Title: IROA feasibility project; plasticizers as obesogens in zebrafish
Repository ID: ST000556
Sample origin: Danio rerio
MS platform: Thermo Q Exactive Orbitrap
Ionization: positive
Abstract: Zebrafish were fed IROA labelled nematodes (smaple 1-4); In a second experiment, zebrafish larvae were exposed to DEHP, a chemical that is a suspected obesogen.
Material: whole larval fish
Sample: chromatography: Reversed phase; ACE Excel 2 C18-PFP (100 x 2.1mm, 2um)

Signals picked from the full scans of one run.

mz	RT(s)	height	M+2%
389.267	944	4.3e4	-
325.309	944	4.0e4	-
85.101	944	4.0e4	-
94.065	945	5.8e4	-
84.058	945	8.0e4	-
235.205	945	6.3e4	-
85.076	945	2.1e5	-
88.076	945	1.3e5	-
81.045	945	9.6e4	-
104.107	945	7.6e4	-
74.096	945	6.3e4	-
256.300	946	1.7e5	-
85.101	946	7.2e4	-
243.188	946	7.1e4	-
83.040	946	4.8e4	-
81.521	946	4.2e4	-
90.507	946	4.2e4	-
219.175	946	8.4e4	-
90.526	946	1.3e5	-
71.085	947	1.7e5	-
304.297	947	1.0e5	-
84.057	947	6.2e4	-
83.080	947	5.0e4	-
785.586	947	1.1e5	-
780.553	947	1.2e5	-
434.459	948	3.7e4	-
85.076	948	2.3e5	-
786.593	948	3.8e4	-
95.060	948	7.0e4	-
241.892	948	4.8e4	-
926.269	948	3.9e4	-
393.199	949	7.3e4	-
84.081	949	4.6e4	-
313.272	949	4.5e4	-
433.983	949	3.7e4	-
81.045	949	2.1e5	-
123.079	949	6.2e4	-
113.071	949	5.8e4	-
109.101	949	4.9e4	-
127.111	949	2.5e5	-
422.290	950	1.4e5	-
405.262	950	1.2e5	-
356.352	950	6.7e4	-
331.285	950	1.0e5	-
427.243	950	9.7e4	-
646.538	950	6.1e4	-
808.589	950	9.0e4	-
411.211	950	5.1e4	-
270.277	950	3.9e4	-
85.076	951	1.6e5	-
84.058	952	5.7e4	-
243.189	952	3.9e4	-
242.390	952	1.1e5	-
744.553	954	6.4e4	-
85.076	954	1.4e5	-
74.060	954	1.9e5	-
90.976	954	1.0e5	-
437.231	955	1.6e5	-
80.948	955	7.1e4	-
90.976	956	1.1e5	-
109.522	956	1.0e5	-
85.076	958	1.2e5	-
83.041	958	4.0e4	-
98.014	959	5.2e4	-
84.058	960	5.5e4	-
85.076	960	9.7e4	-
80.948	961	6.9e4	-
332.278	962	2.7e5	3
90.976	963	1.2e5	-
337.235	963	3.0e5	-
259.190	963	4.4e4	-
85.076	963	1.2e5	-
88.076	964	1.3e5	-
313.272	965	1.8e5	-
256.263	965	2.3e5	-
255.231	965	7.9e4	-
239.237	965	3.8e4	-
429.261	966	3.6e4	-
389.268	966	8.5e4	-
786.590	966	4.0e4	-
88.076	969	1.2e5	-
127.112	969	2.7e5	-
85.076	969	2.1e5	-
422.291	969	5.4e4	-
98.071	969	4.2e4	-
427.243	969	4.8e4	-
282.279	971	1.5e5	-
433.987	971	4.0e4	-
452.241	971	2.5e5	-
85.076	974	1.6e5	-
702.216	974	3.6e4	-
88.076	976	1.1e5	-
85.076	978	9.2e4	-
88.076	979	1.2e5	-
467.317	979	2.7e5	-
445.334	979	1.8e5	-
90.977	979	1.3e5	-
85.076	981	1.1e5	-
90.976	982	1.2e5	-
462.360	983	2.5e5	-
85.076	983	1.0e5	-
463.361	984	6.9e4	-
90.526	984	8.6e4	-
446.338	986	5.3e4	-
468.320	986	7.8e4	-
405.261	986	3.8e4	-
85.076	986	1.0e5	-
88.076	988	1.1e5	-
90.526	989	7.9e4	-
179.070	990	5.8e4	-
85.076	990	1.2e5	-
85.076	992	1.2e5	-
433.984	993	3.5e4	-
88.076	995	1.2e5	-
83.080	996	3.6e4	-
280.162	997	4.2e4	-
449.336	997	4.9e4	-
71.086	998	1.1e5	-
279.158	998	2.9e5	-
167.033	998	1.5e5	-
436.340	998	9.8e4	-
113.132	998	7.0e4	-
429.240	998	7.0e4	-
803.543	998	5.5e4	29
121.028	998	3.6e4	-
190.050	999	5.8e4	-
88.076	999	1.5e5	-
422.327	999	1.0e5	-
83.041	999	4.0e4	-
394.294	999	3.8e4	-
371.100	1002	2.1e5	22
445.120	1002	1.1e5	-
593.158	1002	3.8e4	50
633.151	1002	1.9e5	44
223.063	1002	1.8e5	-
811.607	1003	4.5e4	-
402.356	1003	4.4e4	-
81.520	1004	4.8e4	-
808.579	1006	1.3e5	-
761.577	1007	5.2e4	-
810.600	1008	1.2e5	-
782.564	1008	9.2e4	-
776.228	1009	3.9e4	-
330.204	1010	9.3e4	-
787.592	1010	4.6e4	-
226.179	1010	3.6e4	-
777.233	1010	3.6e4	-
766.575	1010	5.6e4	-
811.604	1010	5.5e4	-
228.195	1010	4.5e4	-
752.558	1011	1.5e5	-
700.596	1011	4.6e4	-
80.948	1011	1.1e5	-
806.565	1011	7.9e4	-
783.571	1011	4.7e4	-
167.100	1012	8.1e4	-
81.520	1012	4.6e4	-
807.566	1012	4.1e4	-
156.042	1012	1.9e5	-
90.977	1012	1.9e5	-
114.091	1012	5.0e4	-
82.945	1012	4.1e4	-
160.086	1012	4.1e4	-
230.139	1013	8.0e4	-
123.092	1013	1.6e5	-
699.593	1013	1.1e5	-
107.967	1013	8.4e4	-
788.610	1014	3.8e4	-
146.980	1014	2.2e5	-
721.574	1014	6.4e4	-
81.520	1014	5.1e4	-
100.076	1014	3.7e4	-
94.065	1015	1.1e5	-
206.140	1015	6.2e4	-
141.102	1015	4.9e4	-
796.586	1015	4.4e4	-
83.080	1015	3.6e4	-
108.081	1015	1.1e5	-
133.076	1015	6.8e4	-
167.012	1015	4.2e4	-
130.061	1015	4.8e4	-
104.107	1015	1.2e5	-
177.113	1015	7.2e4	-
72.081	1015	6.9e4	-
158.964	1015	4.4e4	-
102.535	1015	4.4e4	-
100.112	1015	3.9e4	-
74.096	1016	6.8e4	-
162.102	1016	3.8e4	-
122.097	1017	5.2e4	-
139.097	1017	4.4e4	-
122.547	1017	1.1e5	-
225.135	1017	5.5e4	-
88.076	1017	1.8e5	-
289.177	1018	4.6e4	-
111.066	1018	1.6e5	-
137.107	1018	4.2e4	-
71.060	1019	7.2e4	-
81.520	1019	4.8e4	-
216.922	1019	9.6e4	-
165.113	1020	2.5e5	-
90.526	1020	8.8e4	-
248.170	1020	1.3e5	-
112.087	1021	2.7e5	-
151.098	1021	1.2e5	-
115.086	1021	8.6e4	-
86.060	1021	8.3e4	-
142.098	1021	6.8e4	-
129.066	1021	5.5e4	-
119.081	1021	4.5e4	-
76.039	1021	5.0e4	-
117.066	1021	2.9e5	-
80.049	1021	2.4e5	-
114.068	1021	1.2e5	-
169.085	1021	8.1e4	-
164.082	1021	4.7e4	-
73.052	1022	2.3e5	-
97.052	1022	1.3e5	-
82.042	1022	1.1e5	-
141.079	1022	9.2e4	-
127.086	1022	8.1e4	-
183.064	1022	4.6e4	-
116.037	1022	3.8e4	-
100.063	1022	2.7e5	-
162.090	1022	1.8e5	-
154.098	1022	1.6e5	-
178.084	1022	1.5e5	-
71.060	1022	7.7e4	-
119.048	1022	4.3e4	-
139.061	1022	4.0e4	-
138.102	1022	2.2e5	-
106.040	1022	1.5e5	-
177.077	1022	1.4e5	-
100.052	1022	1.2e5	-
137.094	1022	9.7e4	-
97.063	1022	8.3e4	-
150.090	1022	8.2e4	-
187.098	1022	6.1e4	-
152.082	1022	3.0e5	-
165.078	1022	1.2e5	-
139.074	1022	8.9e4	-
150.103	1022	8.5e4	-
188.092	1022	7.2e4	-
214.108	1022	6.0e4	-
181.108	1022	5.6e4	-
127.050	1022	4.3e4	-
193.103	1022	3.7e4	-
147.067	1023	1.5e5	-
146.071	1023	9.9e4	-
123.043	1023	9.2e4	-
72.068	1023	5.6e4	-
133.022	1023	3.7e4	-
109.063	1023	3.0e5	-
159.066	1023	2.7e5	-
200.093	1023	2.6e5	-
191.092	1023	2.4e5	-
199.085	1023	1.7e5	-
108.037	1023	1.3e5	-
119.060	1023	1.1e5	-
81.024	1023	1.1e5	-
94.040	1023	7.4e4	-
190.085	1023	4.5e4	-
136.050	1023	2.8e5	-
109.040	1023	2.2e5	-
101.059	1023	4.7e4	-
115.050	1023	1.5e5	-
194.116	1023	1.1e5	-
216.121	1023	3.6e4	-
166.085	1023	1.6e5	-
112.050	1023	1.3e5	-
141.066	1023	7.5e4	-
93.040	1023	7.2e4	-
154.061	1023	4.9e4	-
122.047	1024	2.7e5	-
122.084	1024	6.0e4	-
108.040	1024	1.9e5	-
120.068	1024	1.2e5	-
154.086	1024	3.5e4	-
161.094	1024	2.1e5	-
173.082	1024	1.8e5	-
225.098	1024	8.4e4	-
137.058	1024	6.2e4	-
133.024	1024	4.3e4	-
117.032	1024	4.1e4	-
215.116	1024	2.6e5	-
104.037	1024	2.2e5	-
96.064	1024	1.2e5	-
127.063	1024	7.2e4	-
148.074	1025	2.5e5	-
175.086	1025	1.7e5	-
139.069	1025	8.7e4	-
180.089	1025	1.3e5	-
82.042	1025	2.0e5	-
125.058	1025	5.6e4	-
90.055	1025	4.4e4	-
109.065	1025	2.4e5	-
134.060	1025	1.4e5	-
85.053	1025	9.2e4	-
244.138	1025	7.8e4	-
168.089	1026	1.1e5	-
176.167	1026	5.3e4	-
181.098	1026	4.9e4	-
166.061	1026	1.6e5	-
150.097	1026	8.7e4	-
248.113	1026	7.8e4	-
123.115	1026	9.0e4	-
161.136	1026	7.0e4	-
135.121	1027	7.2e4	-
81.026	1027	1.5e5	-
149.035	1027	1.1e5	-
179.031	1027	4.1e4	-
174.030	1027	3.8e4	-
123.043	1027	2.0e5	-
392.286	1027	5.2e4	-
178.112	1027	4.8e4	-
166.108	1028	1.1e5	-
161.029	1028	9.5e4	-
109.065	1028	2.2e5	-
148.082	1028	1.5e5	-
113.060	1028	4.7e4	-
163.082	1028	4.6e4	-
95.024	1028	4.6e4	-
150.066	1029	2.2e5	-
177.102	1029	1.7e5	-
207.087	1029	1.1e5	-
80.033	1029	9.5e4	-
125.034	1029	8.5e4	-
107.054	1029	6.5e4	-
189.108	1029	6.4e4	-
120.020	1030	4.1e4	-
95.050	1030	1.1e5	-
81.027	1030	6.1e4	-
108.040	1030	5.5e4	-
120.090	1030	5.3e4	-
95.024	1030	4.2e4	-
93.032	1030	3.6e4	-
83.056	1030	1.1e5	-
107.090	1030	4.5e4	-
176.169	1030	4.3e4	-
175.098	1031	1.4e5	-
151.088	1031	9.5e4	-
109.065	1031	6.8e4	-
124.076	1032	1.9e5	-
94.029	1032	8.0e4	-
81.026	1032	5.8e4	-
120.048	1032	3.9e4	-
96.055	1032	6.0e4	-
123.072	1033	1.0e5	-
161.137	1034	1.3e5	-
149.130	1034	9.4e4	-
123.116	1034	8.8e4	-
94.027	1034	5.4e4	-
120.090	1034	3.9e4	-
137.086	1034	7.1e4	-
153.077	1034	4.4e4	-
118.052	1034	4.0e4	-
85.052	1034	3.8e4	-
135.036	1034	1.3e5	-
161.026	1034	9.2e4	-
123.113	1035	7.1e4	-
123.041	1035	6.9e4	-
99.055	1035	9.8e4	-
161.139	1036	5.6e4	-
84.068	1037	2.8e5	-
161.134	1037	5.7e4	-
135.122	1038	9.1e4	-
123.044	1038	4.8e4	-
149.133	1038	4.1e4	-
85.061	1038	3.6e4	-
94.078	1038	4.1e4	-
94.029	1038	4.5e4	-
86.023	1039	1.7e5	-
85.019	1040	4.6e4	-
135.036	1042	8.2e4	-
85.035	1042	5.4e4	-
80.032	1042	3.8e4	-
86.037	1046	6.5e4	-
70.029	1047	8.3e4	-
85.020	1048	4.4e4	-
